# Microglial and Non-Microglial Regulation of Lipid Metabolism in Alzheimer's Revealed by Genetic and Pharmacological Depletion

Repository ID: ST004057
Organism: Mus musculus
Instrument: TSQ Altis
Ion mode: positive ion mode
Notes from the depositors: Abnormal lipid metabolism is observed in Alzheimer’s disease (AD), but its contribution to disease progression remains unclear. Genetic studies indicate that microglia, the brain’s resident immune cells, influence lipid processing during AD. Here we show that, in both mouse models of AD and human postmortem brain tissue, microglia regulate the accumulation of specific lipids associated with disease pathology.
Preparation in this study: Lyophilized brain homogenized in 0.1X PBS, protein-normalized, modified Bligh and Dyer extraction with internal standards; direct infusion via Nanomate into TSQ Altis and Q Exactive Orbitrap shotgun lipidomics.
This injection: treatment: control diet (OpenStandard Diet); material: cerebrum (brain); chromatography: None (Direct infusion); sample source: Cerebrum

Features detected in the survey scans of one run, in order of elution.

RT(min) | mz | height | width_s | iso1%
5.64 | 604.2 | 2.0e5 | 10 | -
5.64 | 628.8 | 2.0e5 | 16 | -
5.65 | 866.3 | 3.1e5 | 8 | -
5.65 | 956.0 | 2.1e5 | 6 | -
5.65 | 686.1 | 1.9e5 | 6 | -
5.66 | 995.3 | 2.8e5 | 36 | -
5.66 | 965.5 | 2.6e5 | 30 | -
5.66 | 886.4 | 2.4e5 | 8 | -
5.66 | 986.7 | 2.2e5 | 10 | -
5.66 | 635.1 | 2.2e5 | 16 | -
5.68 | 891.7 | 3.0e5 | 14 | -
5.68 | 923.9 | 2.8e5 | 6 | -
5.68 | 951.7 | 2.8e5 | 28 | -
5.68 | 646.1 | 2.5e5 | 7 | -
5.68 | 616.6 | 2.3e5 | 19 | -
5.68 | 601.9 | 2.0e5 | 5 | -
5.68 | 607.5 | 1.6e5 | 15 | -
5.69 | 960.4 | 3.1e5 | 31 | -
5.70 | 962.6 | 3.1e5 | 41 | -
5.70 | 934.6 | 3.1e5 | 38 | -
5.70 | 667.0 | 2.3e5 | 12 | -
5.70 | 625.8 | 2.2e5 | 6 | -
5.72 | 942.4 | 3.1e5 | 9 | -
5.72 | 985.6 | 2.8e5 | 13 | -
5.72 | 668.6 | 2.6e5 | 8 | -
5.72 | 980.1 | 2.6e5 | 4 | -
5.72 | 978.0 | 2.5e5 | 14 | -
5.72 | 993.2 | 2.5e5 | 19 | -
5.72 | 958.2 | 2.3e5 | 18 | -
5.72 | 955.1 | 2.3e5 | 6 | -
5.73 | 922.5 | 3.0e5 | 33 | -
5.73 | 876.1 | 2.9e5 | 6 | -
5.73 | 613.8 | 2.4e5 | 23 | -
5.73 | 626.9 | 2.2e5 | 20 | -
5.73 | 983.9 | 2.1e5 | 9 | -
5.73 | 607.0 | 1.9e5 | 33 | -
5.74 | 868.1 | 2.9e5 | 6 | -
5.74 | 921.4 | 2.8e5 | 54 | -
5.74 | 949.2 | 2.5e5 | 9 | -
5.74 | 929.3 | 2.5e5 | 6 | -
5.74 | 944.2 | 2.5e5 | 15 | -
5.74 | 666.1 | 2.3e5 | 8 | -
5.74 | 645.0 | 2.2e5 | 2 | -
5.76 | 998.4 | 2.7e5 | 15 | -
5.76 | 892.2 | 2.5e5 | 4 | -
5.76 | 908.1 | 2.3e5 | 15 | -
5.76 | 656.1 | 1.7e5 | 6 | -
5.76 | 608.0 | 1.3e5 | 7 | -
5.77 | 928.8 | 3.0e5 | 36 | -
5.77 | 729.1 | 2.9e5 | 24 | -
5.77 | 998.0 | 2.9e5 | 22 | -
5.77 | 874.2 | 2.9e5 | 13 | -
5.77 | 870.1 | 2.6e5 | 6 | -
5.77 | 963.5 | 2.6e5 | 23 | -
5.77 | 987.2 | 2.3e5 | 9 | -
5.78 | 716.8 | 3.2e5 | 8 | -
5.78 | 659.4 | 2.9e5 | 38 | -
5.78 | 645.3 | 2.9e5 | 5 | -
5.78 | 685.4 | 2.3e5 | 22 | -
5.80 | 978.6 | 3.1e5 | 47 | -
5.80 | 918.3 | 3.0e5 | 12 | -
5.80 | 910.0 | 2.7e5 | 30 | -
5.80 | 993.7 | 2.5e5 | 50 | -
5.80 | 991.9 | 2.4e5 | 12 | -
5.80 | 664.4 | 2.3e5 | 18 | -
5.80 | 616.1 | 2.1e5 | 18 | -
5.81 | 715.6 | 2.8e5 | 55 | -
5.81 | 965.6 | 2.6e5 | 29 | -
5.81 | 602.0 | 2.3e5 | 6 | -
5.81 | 943.3 | 2.0e5 | 3 | -
5.82 | 888.0 | 3.1e5 | 10 | -
5.82 | 931.6 | 3.0e5 | 18 | -
5.82 | 689.7 | 2.9e5 | 6 | -
5.82 | 958.6 | 2.9e5 | 64 | -
5.82 | 634.0 | 2.8e5 | 10 | -
5.82 | 622.3 | 2.4e5 | 37 | -
5.84 | 610.8 | 1.9e5 | 32 | -
5.85 | 936.6 | 3.2e5 | 39 | -
5.85 | 989.2 | 2.8e5 | 10 | -
5.85 | 939.2 | 2.6e5 | 38 | -
5.85 | 648.4 | 2.5e5 | 22 | -
5.85 | 926.1 | 2.1e5 | 10 | -
5.86 | 713.0 | 2.9e5 | 10 | -
5.86 | 614.9 | 2.5e5 | 14 | -
5.86 | 659.7 | 2.2e5 | 6 | -
5.86 | 636.9 | 2.0e5 | 4 | -
5.86 | 658.7 | 1.9e5 | 35 | -
5.88 | 728.5 | 3.0e5 | 26 | -
5.88 | 929.7 | 2.9e5 | 30 | -
5.88 | 980.2 | 2.4e5 | 15 | -
5.88 | 952.0 | 2.2e5 | 22 | -
5.88 | 640.3 | 2.1e5 | 42 | -
5.89 | 944.8 | 3.0e5 | 28 | -
5.89 | 987.2 | 2.5e5 | 10 | -
5.91 | 987.5 | 3.0e5 | 42 | -
5.91 | 932.7 | 3.0e5 | 19 | -
5.91 | 718.9 | 2.9e5 | 14 | -
5.91 | 905.8 | 2.8e5 | 5 | -
5.91 | 630.6 | 2.5e5 | 32 | -
5.91 | 609.3 | 2.5e5 | 47 | -
